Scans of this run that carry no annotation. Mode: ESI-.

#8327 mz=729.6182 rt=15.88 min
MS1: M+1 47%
mz=60.9376 | I=760
mz=60.9408 | I=999
mz=75.9738 | I=495
mz=218.8347 | I=553
mz=668.0251 | I=603

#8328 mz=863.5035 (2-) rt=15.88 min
mz=60.9403 | I=757
mz=143.3918 | I=477
mz=213.0147 | I=999
mz=401.3940 | I=467
mz=435.0230 | I=587
mz=538.6163 | I=493
mz=629.0323 | I=487
mz=702.4208 | I=997
mz=770.3757 | I=490
mz=831.1358 | I=536

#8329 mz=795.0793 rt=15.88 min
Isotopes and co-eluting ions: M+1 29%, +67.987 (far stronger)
mz=60.9382 | I=771
mz=101.0489 | I=235
mz=282.9086 | I=266
mz=702.4330 | I=415
mz=795.0716 | I=999

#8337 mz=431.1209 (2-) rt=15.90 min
mz=60.8554 | I=59
mz=143.0493 | I=59
mz=171.0558 | I=77
mz=173.0580 | I=380
mz=199.0374 | I=632
mz=215.3337 | I=323
mz=231.0750 | I=999
mz=390.9883 | I=68
mz=411.0065 | I=131
mz=431.1149 | I=184

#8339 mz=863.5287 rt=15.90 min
mz=88.8915 | I=310
mz=213.0136 | I=999
mz=219.0781 | I=715
mz=219.1028 | I=834
mz=334.1837 | I=356
mz=415.8220 | I=348
mz=780.5305 | I=397

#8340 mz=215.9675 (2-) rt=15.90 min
mz=57.5237 | I=27
mz=60.5867 | I=33
mz=61.9874 | I=24
mz=125.8724 | I=999
mz=126.8801 | I=69
mz=156.8955 | I=24
mz=157.8625 | I=285
mz=170.8702 | I=36
mz=172.9928 | I=89
mz=219.0769 | I=82

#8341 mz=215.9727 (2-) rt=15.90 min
mz=60.5865 | I=27
mz=125.8724 | I=999
mz=126.8806 | I=77
mz=127.8698 | I=28
mz=156.8947 | I=40
mz=157.8627 | I=288
mz=170.8696 | I=29
mz=172.9924 | I=77
mz=184.8595 | I=28
mz=219.0676 | I=76

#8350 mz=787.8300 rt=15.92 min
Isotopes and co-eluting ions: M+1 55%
mz=84.9247 | I=135
mz=104.0415 | I=126
mz=141.0214 | I=145
mz=148.9305 | I=141
mz=172.8040 | I=137
mz=787.8292 | I=999

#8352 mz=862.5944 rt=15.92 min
mz=67.8841 | I=239
mz=213.0141 | I=425
mz=218.9643 | I=420
mz=218.9904 | I=999
mz=289.1770 | I=326
mz=460.8933 | I=284
mz=855.1151 | I=318

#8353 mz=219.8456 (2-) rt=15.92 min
mz=129.8663 | I=22
mz=143.8983 | I=13
mz=158.8855 | I=14
mz=159.8940 | I=22
mz=160.8416 | I=202
mz=160.8923 | I=7
mz=184.8764 | I=11
mz=201.8345 | I=27
mz=202.8877 | I=14
mz=219.8455 | I=999

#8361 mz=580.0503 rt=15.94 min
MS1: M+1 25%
mz=218.1172 | I=24
mz=367.0351 | I=84
mz=491.0434 | I=14
mz=497.3100 | I=6
mz=540.0311 | I=8
mz=559.0344 | I=9
mz=560.0420 | I=11
mz=580.0502 | I=999

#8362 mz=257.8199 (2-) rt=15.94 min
mz=219.8454 | I=445
mz=221.8424 | I=999
mz=257.8201 | I=24

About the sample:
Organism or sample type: Danio rerio
Mass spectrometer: Thermo Q Exactive HF-X Orbitrap
Sample: material: muscle; genotype: wild type; method: reversed phase C18, positive/negative switching, lipidomics; time: 4 weeks; chromatography: Reversed phase; ACQUITY UPLC BEH C18 (100 x 2.1mm,1.7um)
Dataset: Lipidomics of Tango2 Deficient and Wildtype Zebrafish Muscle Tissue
